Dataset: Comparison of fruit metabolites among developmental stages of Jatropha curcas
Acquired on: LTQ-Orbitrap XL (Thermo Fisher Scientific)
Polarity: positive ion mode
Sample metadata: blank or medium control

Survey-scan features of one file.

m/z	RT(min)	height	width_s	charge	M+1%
158.003	16.03	1.6e6	29	-	-
158.003	16.09	1.5e6	15	-	-
239.149	16.25	5.5e5	10	1	9
256.175	16.25	5.1e5	10	1	11
284.206	16.25	4.3e5	10	1	12
158.003	16.32	1.5e6	10	-	-
177.034	16.35	2.8e5	27	-	-
157.086	16.35	7.8e4	75	-	-
102.091	16.38	2.0e6	25	-	-
171.149	16.38	3.9e5	116	-	-
300.201	16.38	9.3e4	62	1	16
143.039	16.41	1.0e5	384	-	-
159.006	16.41	7.8e4	398	-	-
185.117	16.48	1.4e5	195	-	-
102.091	16.57	2.1e6	23	-	-
177.034	16.61	2.7e5	21	1	7
158.003	16.67	1.6e6	25	-	-
102.091	16.93	2.0e6	8	-	-
199.029	16.93	1.6e5	569	-	-
102.091	17.06	1.9e6	10	-	-
135.101	17.19	5.5e5	8	1	8
152.128	17.22	1.1e5	14	-	-
180.159	17.22	1.0e5	14	-	-
102.091	17.25	2.0e6	14	-	-
158.003	17.25	1.5e6	23	-	-
177.034	17.25	2.6e5	55	-	-
328.233	17.35	1.0e5	12	-	-
102.091	17.38	1.8e6	8	-	-
300.201	17.38	3.8e5	10	1	12
283.175	17.38	1.0e5	10	-	-
102.091	17.45	1.8e6	10	-	-
102.091	17.71	2.1e6	18	-	-
158.003	17.74	1.5e6	27	-	-
355.102	17.77	6.4e5	60	1	16
344.228	17.77	3.0e5	45	1	18
102.091	17.81	1.8e6	12	-	-
102.091	17.90	2.1e6	52	-	-
344.227	18.25	2.5e5	10	1	16
158.003	18.32	1.4e6	11	-	-
238.201	18.35	1.2e5	232	-	-
102.091	18.67	1.8e6	8	-	-
611.160	18.67	1.9e5	10	1	32
388.254	18.77	7.3e5	17	1	18
171.101	18.93	1.1e5	326	-	-
114.091	19.02	9.9e4	39	-	-
158.003	19.09	1.3e6	33	-	-
402.233	19.09	9.5e4	17	1	18
158.003	19.15	1.2e6	14	-	-
193.143	19.15	2.1e5	199	-	-
449.107	19.22	2.2e5	52	1	26
102.091	19.25	1.9e6	27	-	-
158.003	19.38	1.2e6	13	-	-
171.149	19.38	3.8e5	143	-	-
102.091	19.61	1.8e6	10	-	-
432.280	19.61	1.1e6	10	1	18
185.117	19.64	1.2e5	184	-	-
102.091	19.70	1.5e6	8	-	-
463.123	19.73	8.4e4	42	-	-
760.302	19.77	1.0e5	10	-	-
102.091	19.83	1.7e6	11	-	-
446.259	19.89	1.5e5	9	1	10
565.155	19.96	1.7e6	10	1	30
171.149	19.99	4.0e5	92	-	-
595.165	20.02	8.5e5	10	1	29
158.003	20.18	1.1e6	27	-	-
476.306	20.24	9.9e5	10	1	22
235.185	20.24	1.1e5	31	-	-
459.279	20.24	7.7e4	8	-	-
565.155	20.31	2.9e5	10	1	29
158.003	20.34	1.1e6	13	-	-
102.091	20.37	1.9e6	10	-	-
595.165	20.53	1.1e5	11	1	40
490.285	20.56	1.4e5	9	-	-
449.107	20.59	1.9e6	9	1	22
102.091	20.59	1.7e6	9	-	-
558.254	20.69	1.6e5	10	1	26
102.091	20.72	1.9e6	11	-	-
102.091	20.79	1.5e6	8	-	-
520.332	20.79	8.3e5	10	1	24
173.099	20.82	2.8e5	113	1	11
480.222	20.82	1.8e5	10	1	22
449.107	20.94	1.8e6	11	1	21
463.123	20.94	1.5e6	9	1	25
451.123	20.94	3.8e5	9	1	22
129.127	20.94	3.2e5	7	1	13
325.091	20.94	9.8e4	9	-	-
468.149	20.98	7.7e4	9	-	-
102.091	21.01	1.8e6	10	-	-
111.117	21.01	6.0e5	10	1	7
595.165	21.01	1.2e5	13	1	27
158.003	21.07	9.6e5	25	-	-
276.180	21.07	3.3e5	19	1	12
482.238	21.10	2.0e5	8	1	25
586.249	21.10	1.9e5	10	1	38
902.271	21.10	1.1e5	10	1	44
534.311	21.10	1.1e5	10	1	23
450.160	21.14	1.2e5	13	1	18
102.091	21.17	1.9e6	29	-	-
149.045	21.17	3.0e5	119	-	-
189.094	21.17	9.1e4	103	-	-
433.134	21.17	7.6e4	12	-	-
535.144	21.20	1.0e6	10	1	28
539.212	21.20	1.7e5	8	1	20
377.159	21.20	1.2e5	8	-	-
380.132	21.20	1.1e5	117	1	14
564.358	21.30	4.8e5	10	1	29
212.118	21.30	1.0e5	101	1	19
357.061	21.33	8.1e4	94	-	-
339.105	21.36	8.5e4	63	-	-
579.170	21.36	8.3e4	15	1	28
433.113	21.46	2.0e5	40	-	-
102.091	21.52	1.8e6	23	-	-
565.155	21.58	1.5e5	10	1	25
609.181	21.71	2.1e5	10	1	32
608.385	21.71	1.7e5	10	1	30
158.003	21.75	9.1e5	14	-	-
554.223	21.78	2.2e5	10	1	24
171.149	21.91	3.6e5	346	-	-
185.117	21.91	1.1e5	29	-	-
540.244	21.94	3.5e5	10	1	23
331.154	21.94	2.1e5	10	1	23
102.091	22.00	1.8e6	8	-	-
433.113	22.00	1.0e6	10	1	23
185.117	22.04	1.1e5	54	-	-
102.091	22.07	1.5e6	8	-	-
579.170	22.10	2.3e5	12	1	31
609.181	22.10	1.9e5	10	1	29
652.411	22.10	8.3e4	8	-	-
451.123	22.13	8.8e4	10	-	-
618.275	22.20	8.5e4	10	1	31
593.186	22.26	1.4e5	12	1	30
260.185	22.29	2.3e5	37	1	16
554.223	22.29	9.3e4	10	-	-
158.003	22.45	8.9e5	39	-	-
517.264	22.52	4.2e5	8	1	25
102.091	22.58	1.7e6	12	-	-
449.107	22.58	2.7e5	12	1	30
549.160	22.61	2.1e5	10	1	25
232.094	22.61	1.7e5	440	-	-
463.123	22.64	1.1e5	19	1	21
579.170	22.68	1.6e5	13	1	27
102.091	22.71	1.8e6	35	-	-
260.089	22.93	3.0e5	423	-	-
453.343	22.93	8.8e4	37	-	-
158.003	23.00	7.9e5	12	-	-
202.123	23.03	4.3e5	17	1	16
185.117	23.03	1.1e5	17	-	-
419.087	23.13	1.1e5	12	1	26
371.206	23.16	1.6e5	12	1	26
493.134	23.19	1.6e5	10	1	24
598.249	23.29	1.3e5	10	1	28
185.117	23.32	1.2e5	51	-	-
447.128	23.42	6.2e5	12	1	24
671.197	23.42	8.7e4	12	1	33
251.185	23.45	2.0e5	60	-	-
102.091	23.52	1.5e6	8	-	-
577.155	23.58	3.4e6	12	1	28
102.091	23.58	1.7e6	18	-	-
595.165	23.58	1.1e6	16	1	28
102.091	23.68	1.6e6	8	-	-
447.128	23.71	4.0e5	10	1	22
593.186	23.78	5.3e5	8	1	31
215.110	23.91	1.1e5	53	1	17
579.171	23.97	4.6e5	11	1	31
241.204	24.04	3.9e5	10	2	34
185.117	24.04	1.1e5	10	-	-
319.081	24.10	1.4e5	33	1	19
362.176	24.17	2.7e5	145	1	15
381.207	24.17	1.8e5	145	1	16
339.160	24.17	1.8e5	166	1	15
380.186	24.17	1.8e5	147	1	15
172.115	24.17	1.2e5	81	-	-
102.091	24.20	1.8e6	35	-	-
321.149	24.23	1.4e5	145	-	-
234.090	24.36	1.3e5	160	-	-
203.110	24.42	8.1e4	76	-	-
593.186	24.45	1.4e5	14	1	33
403.102	24.52	1.8e5	11	1	23
130.159	24.52	9.9e4	36	-	-
294.155	24.52	8.0e4	23	-	-
493.134	24.55	4.9e5	11	1	24
463.123	24.55	1.3e5	11	1	19
216.138	24.55	1.0e5	10	-	-
265.201	24.58	1.4e5	25	1	14
507.113	24.68	3.8e5	11	1	26
187.115	24.84	3.6e5	106	-	-
433.113	24.87	6.3e5	13	1	22
689.208	24.90	1.9e5	11	1	36
449.108	24.96	9.1e5	49	1	23
158.003	24.96	9.1e5	116	-	-
102.091	25.00	1.7e6	34	-	-
102.091	25.22	1.7e6	17	-	-
431.097	25.28	1.8e6	40	1	24
591.171	25.43	5.4e5	13	1	31
689.207	25.43	1.1e5	9	1	39
102.091	25.46	1.9e6	29	-	-
158.003	25.46	9.2e5	33	-	-
609.181	25.46	2.0e5	17	1	35
261.151	25.62	7.7e4	46	-	-
433.113	25.71	5.1e6	12	1	23
